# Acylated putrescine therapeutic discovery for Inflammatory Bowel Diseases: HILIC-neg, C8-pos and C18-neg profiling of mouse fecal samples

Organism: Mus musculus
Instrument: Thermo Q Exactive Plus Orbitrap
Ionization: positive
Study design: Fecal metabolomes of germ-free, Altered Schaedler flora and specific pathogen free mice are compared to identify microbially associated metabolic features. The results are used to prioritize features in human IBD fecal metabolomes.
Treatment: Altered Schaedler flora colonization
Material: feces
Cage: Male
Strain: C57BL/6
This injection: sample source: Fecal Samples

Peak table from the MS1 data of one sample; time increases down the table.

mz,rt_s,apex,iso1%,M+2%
250.177,332,3.9e5,-,-
753.532,332,3.8e5,-,-
383.255,332,1.0e6,22,7
580.363,332,9.8e5,32,6
587.401,332,2.4e5,90,-
253.252,333,3.8e5,-,-
376.341,333,1.1e6,25,-
711.573,333,1.1e6,39,11
697.558,333,9.7e5,47,13
356.279,333,4.1e5,-,-
249.184,333,3.8e5,21,-
709.507,333,5.8e5,-,-
687.493,333,5.0e5,30,-
402.337,333,3.9e5,-,-
494.420,333,3.6e5,37,-
665.480,334,3.1e5,86,-
463.377,334,3.6e5,30,-
393.277,334,6.9e5,28,-
761.481,334,5.3e5,53,16
435.268,334,4.2e5,25,-
739.499,335,1.2e6,52,13
307.260,335,9.8e5,21,-
325.211,335,6.1e5,-,-
421.253,335,3.7e5,22,-
572.368,335,2.9e5,32,-
257.266,335,5.3e5,-,-
374.306,335,5.1e5,23,-
412.378,336,4.2e5,39,-
851.637,336,3.2e5,-,-
404.315,336,5.2e5,27,-
278.245,337,5.9e5,-,-
327.220,337,1.1e6,19,-
341.199,337,7.7e5,-,-
845.620,337,6.5e5,56,-
379.262,337,6.2e5,25,-
377.197,337,6.0e5,-,-
635.386,337,5.1e5,39,14
807.673,337,4.7e5,53,19
313.204,337,4.5e5,18,-
354.231,337,3.9e5,20,-
598.430,337,2.9e5,42,-
355.215,337,1.3e6,23,-
641.403,337,4.0e5,38,-
353.303,337,2.6e5,-,-
371.315,338,8.3e5,19,-
329.244,338,1.3e6,21,-
393.297,338,8.7e5,29,-
351.226,338,6.9e5,22,-
369.198,338,2.6e5,-,-
350.304,338,2.6e5,30,-
491.291,338,1.0e6,28,6
328.320,338,5.9e5,22,-
577.397,338,3.2e5,92,-
513.273,338,2.8e5,42,-
444.379,339,1.3e6,25,-
419.351,339,7.1e5,31,-
309.276,339,2.7e5,19,-
492.323,339,5.4e5,36,-
436.378,339,4.0e5,24,-
475.296,339,3.9e5,33,-
243.214,339,3.7e5,-,-
370.331,339,2.3e5,-,-
315.288,339,5.7e5,25,-
243.195,339,3.5e5,-,-
334.331,340,9.9e5,24,-
353.245,340,5.9e5,-,-
256.227,340,3.5e5,-,-
431.168,340,3.1e5,25,-
592.072,340,2.5e5,116,-
450.393,340,4.5e5,31,-
542.723,340,3.4e5,-,-
557.064,340,3.4e5,101,-
362.303,340,2.9e5,-,-
607.082,340,2.4e5,-,-
669.612,340,2.9e5,42,-
250.177,341,5.1e5,-,-
424.282,341,4.0e5,29,-
528.048,341,3.8e5,-,-
622.574,341,3.7e5,41,-
552.369,341,2.3e5,-,-
542.389,341,5.1e5,-,-
385.350,341,4.2e5,-,-
606.747,341,3.1e5,-,-
571.740,341,2.5e5,103,-
543.058,342,2.4e5,-,-
519.358,342,1.4e6,33,6
527.714,342,4.0e5,33,-
782.553,342,3.6e5,71,-
449.153,342,3.2e5,-,-
804.566,342,2.6e5,90,-
456.440,342,2.4e5,-,-
589.563,342,1.3e6,44,10
406.328,342,1.2e6,27,-
636.553,342,5.5e5,40,-
322.250,342,5.5e5,26,9
715.499,342,5.3e5,-,-
399.250,342,4.1e5,30,-
513.038,342,3.5e5,-,-
566.348,342,3.4e5,36,-
296.219,342,5.8e5,16,-
761.042,343,2.7e5,-,-
513.373,343,3.0e5,-,-
455.334,343,2.5e5,-,-
498.363,343,2.4e5,89,-
483.380,343,5.2e5,35,-
636.478,343,3.5e5,60,-
760.540,344,3.8e5,-,-
664.584,344,9.7e5,43,9
738.527,344,4.4e5,71,-
716.511,344,3.2e5,90,-
435.346,344,6.1e5,24,-
425.304,345,7.2e5,36,-
334.310,345,5.7e5,-,-
591.458,345,2.9e5,38,-
538.386,346,9.4e5,38,7
569.477,346,6.6e5,45,-
324.289,346,4.7e5,-,-
351.226,346,4.5e5,26,-
694.501,346,2.9e5,76,-
693.434,346,2.8e5,-,-
389.196,346,1.0e6,23,-
395.213,346,3.3e5,30,-
609.482,347,1.2e6,31,-
305.244,347,9.8e5,21,-
273.257,347,8.8e5,25,-
329.244,347,4.2e5,37,-
929.684,347,4.2e5,59,21
379.262,347,4.0e5,27,-
643.419,347,2.3e5,32,-
508.375,347,5.9e5,-,-
885.720,347,4.2e5,64,-
339.220,347,3.3e5,-,-
403.212,347,3.2e5,30,-
381.231,347,1.2e6,20,-
353.236,347,6.2e5,-,-
300.289,347,6.2e5,-,-
923.667,347,5.6e5,55,21
631.464,347,4.2e5,-,-
380.246,347,3.8e5,-,-
406.296,348,1.2e6,-,-
381.276,348,8.8e5,-,-
975.775,348,8.2e5,54,34
374.305,348,7.7e5,30,-
430.331,348,7.1e5,-,-
367.215,348,6.0e5,-,-
488.310,348,4.4e5,38,-
420.312,348,3.7e5,-,-
363.285,348,3.5e5,-,-
485.270,348,3.1e5,-,-
719.558,348,8.3e5,44,-
771.579,348,2.3e5,-,-
596.744,348,4.0e5,-,-
449.284,349,1.3e6,20,-
711.573,349,9.0e5,55,-
685.534,349,5.7e5,50,-
961.772,349,4.8e5,62,-
591.422,349,4.6e5,-,-
764.567,349,3.7e5,-,-
499.286,349,3.0e5,-,-
764.604,349,2.7e5,-,-
679.516,349,1.4e6,43,-
765.601,349,1.3e6,56,-
782.665,349,7.3e5,-,-
576.411,349,4.2e5,-,-
358.330,349,3.4e5,-,-
386.315,349,3.2e5,-,-
381.316,349,1.1e6,-,-
594.379,349,9.1e5,-,-
642.602,349,5.3e5,-,-
779.617,349,4.9e5,-,-
983.754,349,4.7e5,-,-
399.327,349,4.1e5,-,-
739.535,349,3.9e5,-,-
597.413,349,2.7e5,-,-
508.346,349,5.2e5,-,-
359.219,349,3.3e5,-,-
620.437,349,3.1e5,-,-
300.297,350,1.2e6,-,-
612.446,350,5.8e5,-,-
513.302,350,4.8e5,-,-
385.310,350,1.4e6,-,-
745.644,350,1.0e6,-,-
468.344,350,8.2e5,-,-
460.414,350,7.5e5,-,-
725.610,350,6.6e5,-,-
547.395,350,5.3e5,-,-
447.345,350,5.1e5,-,-
597.079,350,4.6e5,-,-
384.306,350,8.4e5,-,-
708.600,350,7.0e5,-,-
668.618,350,5.4e5,-,-
750.600,351,4.1e5,-,-
317.305,351,5.6e5,-,-
562.070,351,5.0e5,-,-
377.320,352,8.0e5,-,-
818.565,352,8.0e5,-,-
763.564,352,6.5e5,-,-
771.578,352,5.5e5,-,-
768.576,352,1.1e6,-,-
350.305,352,1.0e6,-,-
